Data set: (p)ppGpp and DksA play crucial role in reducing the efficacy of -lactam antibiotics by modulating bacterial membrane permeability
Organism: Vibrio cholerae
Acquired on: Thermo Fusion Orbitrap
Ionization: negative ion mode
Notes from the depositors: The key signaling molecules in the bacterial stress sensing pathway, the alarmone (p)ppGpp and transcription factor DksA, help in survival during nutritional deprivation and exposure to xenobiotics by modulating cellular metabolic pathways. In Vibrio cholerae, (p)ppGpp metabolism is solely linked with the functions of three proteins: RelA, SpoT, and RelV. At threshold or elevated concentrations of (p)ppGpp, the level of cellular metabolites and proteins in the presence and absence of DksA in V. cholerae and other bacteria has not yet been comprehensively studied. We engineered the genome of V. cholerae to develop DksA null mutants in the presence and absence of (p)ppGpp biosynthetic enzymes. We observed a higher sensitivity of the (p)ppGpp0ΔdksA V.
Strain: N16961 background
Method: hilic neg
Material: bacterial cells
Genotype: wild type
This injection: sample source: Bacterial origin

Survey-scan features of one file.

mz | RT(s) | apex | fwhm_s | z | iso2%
756.5189 | 54 | 2.1e4 | 7 | - | -
326.7517 | 54 | 1.4e4 | 12 | - | -
404.2193 | 56 | 3.7e4 | 7 | - | -
730.5031 | 56 | 3.5e4 | 7 | - | -
303.2001 | 56 | 2.7e4 | 7 | - | -
441.2528 | 56 | 2.3e4 | 7 | - | -
689.4772 | 56 | 2.3e4 | 7 | - | -
309.1536 | 56 | 2.1e4 | 7 | - | -
716.4876 | 56 | 1.3e4 | 7 | - | -
705.4722 | 58 | 4.8e4 | 7 | - | -
743.4880 | 58 | 3.5e4 | 7 | - | -
355.2853 | 58 | 3.3e4 | 7 | - | -
281.2125 | 58 | 3.2e4 | 11 | - | -
819.4127 | 58 | 3.0e4 | 7 | - | -
685.9649 | 58 | 8.2e3 | 7 | - | -
817.4644 | 60 | 4.9e4 | 11 | 1 | -
761.4978 | 60 | 3.3e4 | 7 | - | -
672.4555 | 60 | 2.4e4 | 19 | - | -
277.1448 | 60 | 2.1e4 | 5 | - | -
803.4483 | 60 | 1.6e4 | 7 | - | -
844.4842 | 60 | 1.0e4 | 7 | - | -
152.9957 | 62 | 3.7e4 | 7 | - | -
327.2542 | 62 | 3.6e4 | 12 | - | -
127.0035 | 62 | 2.9e4 | 9 | - | -
487.0653 | 62 | 2.8e4 | 5 | - | -
285.2437 | 62 | 2.3e4 | 7 | - | -
793.4204 | 62 | 1.8e4 | 5 | - | -
625.5053 | 62 | 1.4e4 | 37 | - | -
426.2162 | 63 | 5.2e4 | 5 | - | -
671.4662 | 63 | 4.9e4 | 7 | 1 | -
643.4348 | 63 | 4.5e4 | 7 | - | -
326.2701 | 63 | 4.2e4 | 7 | - | -
383.3531 | 63 | 3.8e4 | 5 | - | -
195.1391 | 63 | 3.4e4 | 7 | - | -
367.2260 | 63 | 3.3e4 | 7 | - | -
315.2542 | 63 | 2.6e4 | 14 | - | -
91.0219 | 63 | 2.4e4 | 7 | - | -
845.6591 | 63 | 2.3e4 | 16 | - | -
257.2122 | 63 | 2.0e4 | 11 | - | -
388.2611 | 63 | 1.9e4 | 7 | - | -
342.2651 | 63 | 1.3e4 | 11 | - | -
248.1738 | 63 | 1.3e4 | 14 | - | -
223.1341 | 63 | 1.2e4 | 14 | - | -
221.1548 | 65 | 5.3e4 | 9 | - | -
358.2135 | 65 | 4.9e4 | 7 | - | -
287.2229 | 65 | 4.2e4 | 9 | - | -
309.1708 | 65 | 4.0e4 | 7 | - | -
337.1432 | 65 | 2.6e4 | 5 | - | -
283.2281 | 65 | 2.5e4 | 9 | - | -
467.2442 | 65 | 2.5e4 | 11 | - | -
314.0781 | 65 | 2.4e4 | 7 | - | -
448.2818 | 65 | 2.4e4 | 7 | - | -
685.4641 | 65 | 1.4e4 | 19 | - | -
236.1054 | 67 | 5.3e4 | 5 | - | -
185.1547 | 67 | 5.1e4 | 7 | - | -
559.2914 | 67 | 5.1e4 | 7 | - | -
224.0281 | 67 | 4.2e4 | 11 | - | -
257.1759 | 67 | 3.8e4 | 9 | - | -
166.0508 | 67 | 3.5e4 | 14 | - | -
313.2387 | 67 | 3.1e4 | 14 | - | -
225.0252 | 67 | 2.0e4 | 9 | - | -
249.1498 | 67 | 1.8e4 | 16 | - | -
270.2077 | 69 | 5.1e4 | 9 | - | -
225.1498 | 69 | 4.6e4 | 11 | - | -
110.8988 | 69 | 3.8e4 | 11 | - | -
529.2444 | 69 | 3.6e4 | 7 | - | -
372.2294 | 69 | 2.9e4 | 9 | - | -
165.0556 | 69 | 2.9e4 | 7 | - | -
169.1233 | 69 | 2.6e4 | 7 | - | -
166.0403 | 70 | 5.1e4 | 11 | - | -
182.0458 | 70 | 5.0e4 | 5 | - | -
198.0408 | 70 | 3.3e4 | 5 | - | -
126.0171 | 70 | 3.2e4 | 9 | - | -
169.0869 | 70 | 2.4e4 | 9 | - | -
492.1810 | 70 | 1.8e4 | 11 | - | -
139.0035 | 70 | 1.5e4 | 11 | - | -
356.1716 | 70 | 1.5e4 | 5 | - | -
315.1451 | 70 | 1.2e4 | 11 | - | -
283.1554 | 70 | 9.3e3 | 11 | - | -
209.1547 | 72 | 5.3e4 | 7 | - | -
687.9805 | 72 | 5.2e4 | 9 | 2 | -
135.8946 | 72 | 5.1e4 | 11 | - | -
445.1870 | 72 | 4.8e4 | 7 | - | -
122.0327 | 72 | 3.2e4 | 7 | - | -
660.9574 | 72 | 2.9e4 | 11 | - | -
112.9879 | 72 | 2.7e4 | 9 | - | -
700.9889 | 72 | 2.7e4 | 14 | - | -
119.9468 | 72 | 2.4e4 | 7 | - | -
567.2350 | 72 | 2.3e4 | 7 | - | -
136.0402 | 72 | 2.1e4 | 9 | - | -
145.9496 | 72 | 1.9e4 | 7 | - | -
672.9575 | 72 | 1.7e4 | 19 | - | -
137.8917 | 72 | 1.7e4 | 14 | - | -
760.5136 | 72 | 1.6e4 | 7 | - | -
150.0018 | 72 | 1.4e4 | 9 | - | -
371.2077 | 72 | 1.1e4 | 11 | - | -
373.1872 | 72 | 1.1e4 | 9 | - | -
313.1657 | 72 | 8.7e3 | 11 | - | -
141.0556 | 72 | 8.1e3 | 9 | - | -
108.9018 | 74 | 5.2e4 | 11 | - | -
128.9594 | 74 | 5.2e4 | 12 | - | -
118.9306 | 74 | 3.1e4 | 11 | - | -
155.0713 | 74 | 3.0e4 | 12 | - | -
185.0819 | 74 | 2.9e4 | 12 | - | -
132.9000 | 74 | 2.6e4 | 16 | - | -
113.0606 | 74 | 2.6e4 | 11 | - | -
285.2073 | 74 | 2.5e4 | 9 | - | -
199.1340 | 74 | 2.3e4 | 9 | - | -
146.0246 | 74 | 2.2e4 | 12 | - | -
129.0192 | 74 | 1.8e4 | 16 | - | -
141.0920 | 74 | 1.6e4 | 11 | - | -
71.0136 | 74 | 1.5e4 | 11 | - | -
201.1132 | 74 | 1.5e4 | 12 | - | -
241.1083 | 74 | 1.4e4 | 11 | - | -
241.1447 | 74 | 1.4e4 | 21 | - | -
329.1608 | 74 | 1.2e4 | 9 | - | -
359.1714 | 74 | 1.1e4 | 9 | - | -
359.2078 | 74 | 1.1e4 | 11 | - | -
114.0195 | 74 | 9.3e3 | 35 | - | -
91.0300 | 74 | 9.0e3 | 35 | - | -
415.2341 | 74 | 8.9e3 | 11 | - | -
299.1501 | 74 | 8.6e3 | 9 | - | -
120.9276 | 74 | 8.5e3 | 7 | - | -
758.4977 | 74 | 8.1e3 | 7 | - | -
108.0215 | 74 | 6.8e3 | 34 | - | -
164.0716 | 74 | 6.7e3 | 32 | - | -
417.2134 | 74 | 6.6e3 | 9 | - | -
772.5140 | 76 | 4.1e4 | 7 | - | -
812.4868 | 76 | 3.8e4 | 14 | - | -
177.0556 | 76 | 3.6e4 | 5 | - | -
317.1608 | 76 | 2.9e4 | 7 | - | -
305.1608 | 76 | 2.5e4 | 7 | - | -
259.1553 | 76 | 2.1e4 | 7 | - | -
317.1972 | 76 | 1.8e4 | 7 | - | -
289.1659 | 76 | 1.6e4 | 14 | - | -
243.1239 | 76 | 1.6e4 | 11 | - | -
347.2077 | 76 | 1.6e4 | 7 | - | -
453.2271 | 76 | 1.5e4 | 9 | - | -
227.1290 | 76 | 1.5e4 | 11 | - | -
331.1763 | 76 | 1.4e4 | 12 | - | -
257.1396 | 76 | 1.4e4 | 11 | - | -
159.0662 | 76 | 1.3e4 | 16 | - | -
343.1765 | 76 | 9.9e3 | 9 | - | -
431.2288 | 76 | 9.1e3 | 7 | - | -
389.2184 | 76 | 8.7e3 | 9 | - | -
225.1134 | 76 | 8.3e3 | 11 | - | -
287.1502 | 76 | 8.2e3 | 12 | - | -
357.1922 | 76 | 8.2e3 | 14 | - | -
259.1188 | 76 | 6.8e3 | 12 | - | -
700.4896 | 77 | 4.1e4 | 16 | 1 | -
99.0086 | 77 | 4.1e4 | 12 | - | -
185.1183 | 77 | 2.3e4 | 11 | - | -
173.1183 | 77 | 1.9e4 | 14 | - | -
744.4822 | 77 | 1.6e4 | 11 | - | -
329.2336 | 77 | 1.2e4 | 7 | - | -
127.0763 | 77 | 9.2e3 | 28 | - | -
712.4928 | 77 | 8.4e3 | 7 | - | -
832.5351 | 79 | 4.9e4 | 7 | 1 | -
702.4720 | 79 | 4.7e4 | 7 | - | -
145.0869 | 79 | 4.6e4 | 7 | - | -
659.4493 | 79 | 4.4e4 | 11 | - | -
676.4568 | 79 | 4.4e4 | 7 | - | -
343.2128 | 79 | 4.0e4 | 7 | - | -
632.4301 | 79 | 4.0e4 | 7 | - | -
159.0298 | 79 | 4.0e4 | 5 | - | -
678.4729 | 79 | 3.9e4 | 7 | - | -
167.0349 | 79 | 3.8e4 | 12 | - | -
159.1026 | 79 | 3.0e4 | 11 | - | -
78.9187 | 79 | 3.0e4 | 11 | - | -
858.5506 | 79 | 2.3e4 | 7 | 1 | -
315.1815 | 79 | 2.1e4 | 11 | - | -
199.0976 | 79 | 1.8e4 | 14 | - | -
187.0976 | 79 | 1.7e4 | 16 | - | -
647.5374 | 79 | 1.6e4 | 9 | - | -
175.0975 | 79 | 1.5e4 | 7 | - | -
123.0450 | 79 | 1.4e4 | 9 | - | -
273.1345 | 79 | 1.3e4 | 12 | - | -
329.1971 | 79 | 1.2e4 | 9 | - | -
187.0611 | 79 | 1.2e4 | 5 | - | -
151.0430 | 79 | 1.1e4 | 11 | - | -
215.0925 | 79 | 1.1e4 | 11 | - | -
676.4936 | 79 | 1.1e4 | 11 | - | -
173.0818 | 79 | 1.1e4 | 18 | - | -
422.7538 | 79 | 1.0e4 | 7 | - | -
227.0926 | 79 | 9.9e3 | 7 | - | -
213.1133 | 79 | 8.8e3 | 11 | - | -
685.5299 | 79 | 8.2e3 | 7 | - | -
830.5200 | 79 | 7.4e3 | 7 | - | -
112.0402 | 79 | 7.3e3 | 7 | - | -
846.5141 | 79 | 7.2e3 | 7 | - | -
116.0796 | 79 | 7.2e3 | 27 | - | -
730.5403 | 79 | 6.4e3 | 7 | - | -
550.2557 | 81 | 5.1e4 | 7 | 1 | -
171.0298 | 81 | 4.6e4 | 11 | - | -
157.0869 | 81 | 4.3e4 | 20 | - | -
227.0133 | 81 | 4.0e4 | 5 | - | -
623.5375 | 81 | 4.0e4 | 11 | 1 | -
576.2713 | 81 | 3.1e4 | 7 | - | -
342.2400 | 81 | 2.9e4 | 5 | - | -
80.9166 | 81 | 2.6e4 | 11 | - | -
